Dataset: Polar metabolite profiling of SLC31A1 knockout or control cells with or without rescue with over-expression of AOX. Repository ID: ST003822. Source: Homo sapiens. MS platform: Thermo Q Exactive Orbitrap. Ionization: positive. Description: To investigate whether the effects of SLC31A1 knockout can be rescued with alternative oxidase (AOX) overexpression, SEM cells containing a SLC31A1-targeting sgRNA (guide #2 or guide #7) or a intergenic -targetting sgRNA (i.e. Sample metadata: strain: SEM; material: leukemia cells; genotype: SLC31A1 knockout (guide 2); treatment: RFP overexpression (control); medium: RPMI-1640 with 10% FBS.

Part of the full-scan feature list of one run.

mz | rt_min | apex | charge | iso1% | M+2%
154.073 | 3.32 | 1.3e5 | - | - | -
235.008 | 3.32 | 1.2e5 | - | - | -
369.091 | 3.32 | 1.1e5 | - | - | -
200.165 | 3.32 | 7.4e4 | - | - | -
114.055 | 3.32 | 5.8e4 | - | - | -
131.034 | 3.34 | 1.6e5 | - | - | -
411.943 | 3.34 | 9.8e4 | - | - | -
285.094 | 3.34 | 6.8e4 | - | - | -
86.060 | 3.34 | 6.5e4 | - | - | -
188.128 | 3.34 | 5.2e4 | - | - | -
287.123 | 3.37 | 1.2e5 | - | - | -
150.055 | 3.37 | 1.1e5 | - | - | -
242.066 | 3.37 | 1.0e5 | - | - | -
361.112 | 3.39 | 8.2e4 | - | - | -
312.118 | 3.39 | 5.2e4 | - | - | -
243.097 | 3.42 | 9.3e4 | - | - | -
156.077 | 3.42 | 8.4e4 | - | - | -
170.092 | 3.42 | 7.8e4 | - | - | -
213.160 | 3.42 | 7.5e4 | - | - | -
295.210 | 3.42 | 6.2e4 | - | - | -
95.060 | 3.44 | 2.0e5 | - | - | -
446.009 | 3.44 | 1.7e5 | - | - | -
341.043 | 3.44 | 7.1e4 | - | - | -
368.108 | 3.44 | 5.8e4 | - | - | -
79.029 | 3.44 | 5.2e4 | - | - | -
265.082 | 3.44 | 4.5e4 | - | - | -
147.055 | 3.44 | 4.2e4 | - | - | -
229.082 | 3.47 | 4.2e5 | 1 | 9 | -
243.061 | 3.47 | 1.6e5 | - | - | -
234.133 | 3.47 | 1.5e5 | - | - | -
152.082 | 3.47 | 8.6e4 | - | - | -
198.149 | 3.47 | 6.2e4 | - | - | -
166.153 | 3.47 | 6.2e4 | - | - | -
277.081 | 3.49 | 6.7e4 | - | - | -
84.508 | 3.49 | 5.7e4 | - | - | -
152.090 | 3.49 | 5.3e4 | - | - | -
199.071 | 3.49 | 4.9e4 | - | - | -
187.079 | 3.49 | 4.6e4 | - | - | -
175.090 | 3.49 | 4.0e4 | - | - | -
396.198 | 3.49 | 3.6e4 | - | - | -
172.080 | 3.51 | 5.0e4 | - | - | -
123.080 | 3.51 | 4.4e4 | - | - | -
270.061 | 3.54 | 7.3e4 | - | - | -
148.063 | 3.54 | 4.4e4 | - | - | -
128.143 | 3.54 | 4.2e4 | - | - | -
336.109 | 3.56 | 6.5e4 | - | - | -
685.014 | 3.56 | 5.0e4 | - | - | -
170.100 | 3.56 | 4.8e4 | - | - | -
116.071 | 3.56 | 4.6e4 | - | - | -
150.063 | 3.56 | 4.4e4 | - | - | -
431.035 | 3.56 | 4.2e4 | - | - | -
355.063 | 3.56 | 4.2e4 | - | - | -
265.062 | 3.59 | 1.0e5 | - | - | -
257.055 | 3.59 | 6.8e4 | - | - | -
721.502 | 3.59 | 4.3e4 | - | - | -
482.404 | 3.59 | 3.9e4 | - | - | -
230.066 | 3.61 | 3.7e5 | - | - | -
229.118 | 3.61 | 2.5e5 | - | - | -
257.089 | 3.61 | 2.5e5 | - | - | -
133.076 | 3.61 | 2.1e5 | - | - | -
257.185 | 3.61 | 9.3e4 | - | - | -
178.050 | 3.61 | 8.6e4 | - | - | -
272.088 | 3.61 | 6.2e4 | - | - | -
114.055 | 3.61 | 6.0e4 | - | - | -
199.097 | 3.61 | 5.0e4 | - | - | -
487.004 | 3.61 | 4.7e4 | - | - | -
459.974 | 3.61 | 4.4e4 | - | - | -
446.229 | 3.61 | 4.0e4 | - | - | -
140.034 | 3.64 | 4.5e4 | - | - | -
298.111 | 3.64 | 4.0e4 | - | - | -
294.100 | 3.66 | 4.9e4 | - | - | -
215.066 | 3.69 | 1.3e5 | - | - | -
140.081 | 3.69 | 5.3e4 | - | - | -
197.129 | 3.69 | 4.8e4 | - | - | -
222.032 | 3.69 | 4.7e4 | - | - | -
185.160 | 3.69 | 3.2e4 | - | - | -
428.949 | 3.71 | 6.4e4 | - | - | -
129.102 | 3.71 | 5.0e4 | - | - | -
452.321 | 3.71 | 4.9e4 | - | - | -
72.044 | 3.71 | 4.5e4 | - | - | -
198.185 | 3.71 | 4.4e4 | - | - | -
224.103 | 3.71 | 4.3e4 | - | - | -
136.112 | 3.71 | 3.0e4 | - | - | -
226.119 | 3.73 | 1.4e5 | - | - | -
179.081 | 3.73 | 1.0e5 | - | - | -
257.103 | 3.73 | 5.6e4 | - | - | -
388.086 | 3.73 | 5.4e4 | - | - | -
231.069 | 3.73 | 4.2e4 | - | - | -
220.082 | 3.73 | 3.7e4 | - | - | -
257.051 | 3.76 | 4.6e4 | - | - | -
100.076 | 3.76 | 4.5e4 | - | - | -
166.042 | 3.76 | 4.0e4 | - | - | -
258.074 | 3.78 | 2.8e5 | - | - | -
345.118 | 3.78 | 1.3e5 | - | - | -
446.224 | 3.78 | 4.7e4 | - | - | -
151.050 | 3.78 | 4.2e4 | - | - | -
138.074 | 3.78 | 4.1e4 | - | - | -
445.108 | 3.81 | 1.8e5 | - | - | -
193.159 | 3.81 | 4.4e4 | - | - | -
169.086 | 3.81 | 4.3e4 | - | - | -
